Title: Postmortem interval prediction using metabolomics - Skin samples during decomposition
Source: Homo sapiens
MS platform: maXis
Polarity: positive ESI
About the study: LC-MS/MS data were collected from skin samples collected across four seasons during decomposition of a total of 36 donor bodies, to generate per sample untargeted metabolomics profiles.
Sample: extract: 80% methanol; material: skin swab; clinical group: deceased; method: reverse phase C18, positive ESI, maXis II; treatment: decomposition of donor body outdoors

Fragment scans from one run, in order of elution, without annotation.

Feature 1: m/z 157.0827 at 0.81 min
(83.0426 4), (87.0447 2), (93.0748 4), (97.0723 3), (109.1047 5),
(110.1075 3), (129.9812 2), (139.0897 1), (139.1160 7), (140.1147 3),
(141.0533 2), (157.0831 100)

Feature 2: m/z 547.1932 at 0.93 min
(233.0749 12), (337.1019 100), (338.1102 15)

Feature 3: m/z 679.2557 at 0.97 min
(337.0987 33), (338.0783 6), (338.1112 18), (365.1341 100), (366.1462 24),
(367.1456 6)

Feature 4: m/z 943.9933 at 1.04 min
(253.0026 3), (355.1701 5), (376.8716 10), (383.1306 9), (395.3370 9),
(489.1118 7), (560.8975 11), (617.1688 5), (747.8970 4), (755.1517 8),
(789.9971 9), (807.9764 5), (901.9419 5), (902.8527 4), (903.5822 2),
(929.7667 2), (942.0690 3), (944.0001 100)

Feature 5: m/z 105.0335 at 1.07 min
(105.0068 20), (105.0348 100), (105.0741 8)

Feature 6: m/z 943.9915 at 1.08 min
(235.0563 3), (337.0946 2), (394.9221 6), (406.8950 3), (428.1538 4),
(454.9237 3), (465.3640 1), (597.1028 5), (636.1217 2), (663.3409 5),
(708.7949 2), (737.8080 2), (755.1302 5), (773.5999 3), (815.9457 6),
(831.6525 3), (904.3188 3), (942.1252 3), (943.9960 100)

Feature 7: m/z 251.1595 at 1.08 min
(161.0972 13), (215.0311 12), (226.9781 8), (230.0120 19), (233.1077 12),
(249.1414 18), (251.1615 100)

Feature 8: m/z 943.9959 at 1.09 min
(233.0827 3), (303.0688 4), (306.0107 2), (325.9843 6), (342.9203 5),
(397.9542 4), (454.9053 2), (468.9511 4), (508.5442 6), (530.7623 4),
(648.3005 2), (736.8926 4), (810.6619 3), (908.9021 3), (933.7243 1),
(940.1426 4), (941.5364 3), (943.9888 100)

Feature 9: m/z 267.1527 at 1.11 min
(83.0887 13), (105.0323 13), (109.0990 17), (111.1057 15), (151.0904 11),
(184.9882 12), (196.9936 11), (197.9866 10), (229.0657 14), (244.9699 12),
(248.2295 9), (251.1837 13), (265.1476 8), (267.1555 100)

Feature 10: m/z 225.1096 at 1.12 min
(151.0960 86), (161.1345 79), (167.0818 65), (178.0587 82), (191.1815 37),
(193.0566 63), (209.1031 100), (217.0773 61)

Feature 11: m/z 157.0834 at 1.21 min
(97.0660 12), (110.1117 10), (157.0865 100)

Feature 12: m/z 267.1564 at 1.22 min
(99.0126 74), (141.0782 95), (183.1083 65), (189.0757 91), (201.0135 74),
(221.1093 70), (230.0263 26), (245.0442 100), (249.1439 82)

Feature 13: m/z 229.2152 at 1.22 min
(85.1044 12), (101.0561 10), (103.0713 7), (105.0320 19), (106.0319 16),
(145.1188 10), (149.0603 100), (150.0616 10), (173.1111 35), (189.0500 8),
(191.1640 8), (204.9683 12), (207.0926 8), (211.0653 11), (211.0912 72),
(212.0649 9), (212.1084 13), (229.2145 19)

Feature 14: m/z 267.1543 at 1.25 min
(105.0346 62), (149.0558 65), (169.1636 47), (183.0979 69), (189.0730 75),
(199.0087 49), (237.2198 59), (245.0401 100), (249.1786 31), (251.1929 88),
(263.0191 52), (263.0632 56)

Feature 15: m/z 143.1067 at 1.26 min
(84.9633 78), (97.0948 32), (107.0753 68), (107.0906 76), (116.0721 73),
(125.0935 100), (140.9883 72)

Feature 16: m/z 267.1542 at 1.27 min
(95.0860 23), (108.0396 23), (118.0909 20), (146.0141 24), (178.9662 27),
(189.0308 7), (193.9273 6), (227.0445 30), (243.0221 12), (245.0522 44),
(250.1622 12), (254.9908 17), (259.0918 20), (265.1556 16), (267.1573 100)

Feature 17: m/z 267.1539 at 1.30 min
(84.9607 10), (95.0887 19), (129.0914 24), (163.1491 27), (183.0699 16),
(183.0980 25), (183.1236 23), (191.1749 14), (216.1916 18), (223.0829 12),
(233.2214 26), (240.9280 14), (245.0547 43), (247.0782 11), (247.1821 8),
(249.0723 8), (249.2279 28), (267.1575 100)

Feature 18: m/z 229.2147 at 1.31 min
(85.1031 14), (103.0758 39), (105.0309 30), (132.1031 14), (149.0573 42),
(150.0573 20), (151.0765 6), (167.0516 20), (173.1189 6), (183.1151 19),
(186.9013 25), (208.0885 15), (211.0910 100), (212.0966 23), (213.1513 16),
(215.0398 12), (225.0444 10)

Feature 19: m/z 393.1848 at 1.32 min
(128.1327 6), (145.0953 6), (149.0232 12), (157.0841 5), (181.0874 6),
(183.1012 22), (184.0840 5), (225.0754 6), (231.0410 7), (233.0788 100),
(233.1458 7), (234.0792 11), (235.0701 9), (237.1428 5), (239.0168 7),
(265.2368 5), (329.1666 5), (330.1713 6), (337.0624 6), (347.1852 6),
(361.1402 7), (365.2039 6)

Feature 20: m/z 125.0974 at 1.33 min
(97.0521 20), (102.9674 23), (107.0834 28), (125.0947 100)

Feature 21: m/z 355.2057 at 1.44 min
(160.9858 11), (173.1116 10), (180.0738 8), (181.0711 16), (183.0315 6),
(183.0995 100), (184.1020 13), (193.0883 7), (195.0786 13), (195.0988 14),
(197.0383 11), (217.0517 8), (217.0748 10), (229.0482 7), (241.0624 6),
(243.0814 17), (247.0906 8), (303.1435 14), (331.1786 9), (332.1441 6),
(339.2926 9), (353.0905 12)

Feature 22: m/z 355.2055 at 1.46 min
(150.8198 12), (183.0701 46), (183.0954 100), (187.0151 7), (189.0508 9),
(193.0799 11), (194.0910 9), (195.0959 33), (196.1016 9), (198.0371 9),
(216.9938 12), (222.0474 10), (226.0568 8), (240.0669 8), (257.1689 10),
(268.1212 7), (269.0211 11), (324.9915 6), (327.1451 9), (333.2029 7),
(337.1289 9), (341.1527 10)

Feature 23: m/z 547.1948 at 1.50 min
(233.0707 19), (337.1033 100), (338.1031 15)

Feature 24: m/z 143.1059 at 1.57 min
(82.0733 15), (97.0974 34), (105.0386 14), (107.0876 22), (116.9851 17),
(125.0713 15), (125.0945 19), (138.1626 5), (143.1096 100)

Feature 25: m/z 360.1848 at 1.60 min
(105.0311 12), (163.0424 10), (163.0740 100), (164.0763 7), (321.2112 6),
(343.1501 4)

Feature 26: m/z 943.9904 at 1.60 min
(259.9179 7), (283.0255 6), (316.0659 7), (318.8595 7), (477.5408 3),
(522.3868 3), (554.1910 4), (570.8841 2), (687.3286 9), (732.0320 6),
(789.9325 7), (888.7970 3), (897.0482 4), (921.9736 5), (941.5797 2),
(942.1956 5), (943.9918 100)

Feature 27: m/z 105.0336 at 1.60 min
(95.0496 11), (105.0339 100)

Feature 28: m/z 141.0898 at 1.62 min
(74.9516 14), (81.0686 25), (95.0641 21), (97.0637 15), (113.0923 63),
(124.0725 6), (131.9769 19), (141.0893 100)

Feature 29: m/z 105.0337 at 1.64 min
(104.9921 20), (105.0328 100), (105.0738 22), (105.1092 3)

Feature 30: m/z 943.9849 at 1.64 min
(149.0798 9), (251.7474 3), (252.0189 9), (277.8948 4), (289.1162 4),
(337.1023 9), (349.0338 8), (365.1484 6), (453.0890 10), (539.0635 6),
(605.2699 8), (633.0305 5), (657.1328 5), (667.3167 4), (707.9926 3),
(715.2768 6), (786.2333 6), (825.9935 6), (943.9830 100)

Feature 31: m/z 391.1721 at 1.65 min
(113.1173 5), (128.9704 9), (183.0938 5), (195.0992 7), (207.0402 5),
(214.1204 5), (215.0066 5), (217.0773 13), (221.0611 8), (233.0762 100),
(234.0464 7), (261.0973 5), (279.2126 4), (285.0593 4), (289.2680 5),
(327.1676 12), (353.0399 4), (356.0405 4), (369.1309 5), (371.3352 6),
(389.0975 6), (389.1584 11)

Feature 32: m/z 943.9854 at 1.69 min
(195.0566 10), (227.1230 13), (255.1139 11), (307.0020 15), (333.0721 6),
(336.9897 8), (337.1147 9), (405.1201 8), (433.8753 10), (495.0786 7),
(505.1636 7), (506.1833 11), (584.9035 11), (598.1274 6), (678.0287 8),
(720.6083 10), (733.1509 7), (866.6277 6), (894.0380 5), (923.1912 5),
(940.9868 12), (943.9796 100)

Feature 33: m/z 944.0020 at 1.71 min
(239.0960 28), (307.1153 33), (320.8875 72), (368.4500 90), (399.0624 90),
(459.1000 62), (550.0048 100), (563.5554 31), (566.9561 52), (576.8849 33),
(588.0027 47), (619.0707 74), (746.8606 72), (750.1165 29), (763.4633 33),
(764.5701 43), (775.4713 50), (776.7041 31), (873.0152 55), (902.0057 91)

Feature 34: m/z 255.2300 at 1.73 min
(89.0605 32), (105.0331 28), (117.0858 23), (121.0932 24), (133.0882 22),
(135.1167 21), (137.1286 26), (149.0528 24), (163.0787 100), (167.1286 20),
(171.1474 34), (181.0522 20), (181.0672 31), (187.0198 26), (195.1689 23),
(215.0298 21), (219.1954 21), (220.2032 21), (231.0396 20), (237.2270 55),
(239.1254 59), (240.1444 23)

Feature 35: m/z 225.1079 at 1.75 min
(97.0990 13), (99.0489 11), (105.0340 11), (107.0485 14), (107.0842 11),
(111.1131 12), (127.1041 9), (161.0644 11), (168.1005 5), (191.0678 10),
(197.0802 11), (225.1045 100)

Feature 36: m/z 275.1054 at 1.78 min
(165.0971 100), (173.0913 100), (174.0938 86), (175.0070 70), (203.0511 58),
(212.9479 49), (217.0190 67), (234.9958 91), (237.1481 49), (269.0565 49),
(273.1276 70)

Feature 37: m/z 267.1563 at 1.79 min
(165.1496 18), (185.0998 4), (195.8689 13), (196.9911 19), (225.0201 7),
(227.0269 23), (250.8793 5), (251.2047 12), (265.0758 21), (267.1545 100)

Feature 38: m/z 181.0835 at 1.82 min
(95.0897 100), (111.9615 78), (123.0795 90), (133.0272 55), (147.0654 45),
(157.9729 85), (161.1710 23), (163.1137 65), (164.1041 54), (165.0946 43),
(165.1484 71), (173.0196 44), (173.0529 37)

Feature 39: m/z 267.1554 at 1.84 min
(136.1190 3), (137.0914 13), (153.1307 8), (155.0764 16), (155.1022 13),
(191.0515 8), (207.1299 11), (227.1981 10), (232.0910 9), (233.1896 17),
(244.0664 13), (246.0799 16), (248.2346 7), (251.1760 12), (263.0654 17),
(265.1458 13), (267.1555 100)

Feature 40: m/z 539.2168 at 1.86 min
(145.0480 8), (167.0602 7), (224.0437 7), (225.1127 20), (227.0432 8),
(265.0289 7), (267.1472 11), (277.0941 9), (281.0791 7), (282.0847 6),
(295.0745 7), (322.0784 8), (337.1047 100), (338.1074 32), (339.1016 7),
(365.1325 27), (366.0867 6), (366.1346 10), (366.7360 9), (503.1733 9),
(519.2698 6), (537.2071 7)

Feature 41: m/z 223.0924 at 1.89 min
(181.0755 3), (195.9686 3), (201.0417 2), (205.0823 7), (207.1380 4),
(211.0657 1), (223.0908 100)

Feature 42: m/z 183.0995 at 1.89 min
(81.0592 19), (95.0753 9), (137.0751 10), (141.9441 2), (146.9825 7),
(147.1069 14), (155.1045 6), (156.1079 10), (159.9486 10), (159.9686 11),
(165.0848 22), (167.0716 13), (183.0968 100)

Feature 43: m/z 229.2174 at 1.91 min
(95.0855 42), (105.0328 18), (109.1017 24), (111.0712 25), (117.0905 30),
(141.0896 24), (148.9843 19), (149.0575 100), (155.1132 28), (167.1165 17),
(174.1190 16), (191.1856 25), (193.0841 18), (193.1214 24), (211.0766 39),
(211.0992 30), (211.1295 19), (211.1743 21), (212.1086 33), (212.1425 6),
(221.0082 28)

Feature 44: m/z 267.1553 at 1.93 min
(95.0776 17), (105.0346 85), (155.1098 100), (183.1027 74), (186.0246 76),
(197.9944 53), (209.0804 89), (214.0988 83), (219.0437 74), (231.1047 68),
(243.0464 15), (243.2986 25), (245.0524 93), (246.0575 67), (249.1804 100),
(265.0624 82)

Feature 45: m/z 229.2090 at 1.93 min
(79.0484 26), (105.0270 36), (115.0769 28), (139.0217 14), (149.0563 100),
(150.0556 40), (173.1206 36), (177.0951 54), (193.0849 39), (195.0449 44),
(211.0994 90)

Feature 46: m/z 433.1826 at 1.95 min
(181.0572 4), (206.0552 5), (223.0934 29), (224.1284 5), (225.1078 8),
(233.0776 100), (234.0570 6), (234.0868 15), (235.0731 4), (261.1169 5),
(267.0542 4), (291.0877 4), (304.0932 4)

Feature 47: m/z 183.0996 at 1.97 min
(93.0680 3), (95.0820 11), (97.0687 7), (98.0687 4), (99.0355 8),
(107.0486 5), (109.0685 6), (123.0879 12), (125.0575 6), (126.0628 7),
(137.0986 6), (141.0230 5), (147.0926 6), (159.9691 6), (160.9439 6),
(165.0598 13), (165.0893 31), (166.0873 8), (183.0991 100)

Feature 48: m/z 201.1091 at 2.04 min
(88.0400 17), (89.9400 13), (103.0725 6), (105.0328 24), (109.1046 21),
(113.0555 21), (117.0857 20), (136.1064 13), (147.1076 20), (153.0985 15),
(167.0700 6), (169.0180 14), (177.9463 26), (183.0634 14), (183.0810 14),
(183.1062 49), (184.1318 20), (185.0850 15), (201.1082 100)

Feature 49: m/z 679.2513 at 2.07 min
(337.0585 8), (337.1030 70), (338.1122 4), (365.1345 100), (366.1357 29)

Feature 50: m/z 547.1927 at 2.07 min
(233.0779 13), (337.0288 4), (337.1027 100), (338.1086 13)

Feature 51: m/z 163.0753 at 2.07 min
(74.9643 10), (105.0282 49), (163.0732 100)

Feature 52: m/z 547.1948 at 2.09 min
(233.0685 10), (337.1031 100), (338.1063 19)

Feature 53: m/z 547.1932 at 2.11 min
(233.0762 13), (337.0550 18), (337.1025 100), (338.1128 18)

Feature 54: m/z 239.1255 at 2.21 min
(105.0346 46), (108.0565 19), (117.0840 25), (123.1225 18), (163.0492 28),
(163.0749 100), (164.0722 50), (165.0663 13), (179.1031 18), (181.0256 12),
(181.0896 18), (183.0584 16), (193.1066 18), (221.2268 17), (222.1232 14),
(223.1104 11), (223.1640 13)

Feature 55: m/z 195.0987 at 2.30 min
(121.0591 6), (149.0191 3), (161.1177 8), (195.0992 100)

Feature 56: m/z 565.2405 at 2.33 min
(231.0812 5), (249.1122 6), (251.1255 100), (252.1185 8), (253.1392 7),
(265.1286 5), (265.2540 7), (307.1480 6), (337.0147 6), (337.0489 5),
(337.0998 17), (338.0987 7), (365.1360 17), (366.1453 4), (367.1378 5),
(409.1349 4)

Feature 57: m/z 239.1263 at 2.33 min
(95.0703 9), (95.0886 11), (105.0150 15), (105.0365 12), (106.0353 17),
(109.0985 14), (117.0963 15), (119.0631 14), (137.1290 12), (159.1054 11),
(163.0727 100), (164.0594 9), (164.0782 12), (165.0850 12), (181.0811 12),
(192.0505 9), (195.1036 16), (201.0274 15), (220.2139 11), (221.1105 12),
(222.1853 14), (237.1162 9)

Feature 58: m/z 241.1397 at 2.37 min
(97.0311 13), (109.0653 8), (119.0826 15), (124.1212 11), (143.1087 10),
(164.0779 20), (165.1210 9), (167.0975 13), (177.1163 17), (178.0984 14),
(183.0573 10), (187.1696 7), (201.1822 10), (206.0903 15), (215.0234 9),
(215.0506 9), (223.1031 20), (223.1516 8), (224.1128 9), (225.0173 10),
(238.9877 8), (241.1391 100)

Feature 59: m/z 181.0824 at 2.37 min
(91.0541 26), (102.0268 5), (120.0389 22), (139.1169 9), (141.9576 25),
(159.9414 25), (163.0681 65), (167.1312 15), (168.0467 29), (177.9836 8),
(181.0854 100)

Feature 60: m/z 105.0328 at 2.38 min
(105.0346 100), (105.0706 32), (105.2103 8)

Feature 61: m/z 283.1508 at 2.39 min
(97.1007 14), (111.0843 10), (121.0966 8), (125.1357 10), (133.0543 8),
(137.0918 7), (149.0548 7), (165.1281 8), (167.1330 10), (185.1561 13),
(199.1964 8), (214.1665 8), (233.0791 9), (247.2215 8), (247.2476 14),
(264.2174 8), (265.1422 21), (265.2340 14), (265.2664 9), (266.1300 9),
(281.1263 9), (283.1499 100)

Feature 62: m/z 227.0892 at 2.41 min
(85.0282 36), (107.0772 55), (124.1217 38), (133.1046 53), (140.1154 54),
(149.0497 36), (151.1001 64), (155.0688 53), (163.9423 41), (165.0525 51),
(167.1350 39), (168.0734 37), (173.0756 45), (181.0255 56), (181.0462 100),
(191.1424 39), (191.1701 35), (193.0917 39), (193.1308 37), (208.1491 63),
(210.1476 40), (211.0946 85)

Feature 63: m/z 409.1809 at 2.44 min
(159.0604 5), (165.0602 5), (180.0772 4), (189.1278 5), (195.0996 4),
(203.0467 6), (205.0766 7), (209.0729 6), (225.1032 8), (229.1087 12),
(237.1061 5), (239.0718 7), (239.1288 5), (243.0914 5), (247.1350 7),
(263.1411 6), (276.1488 4), (285.0251 4), (341.0710 4), (407.1069 7),
(407.1853 30), (409.1808 100)
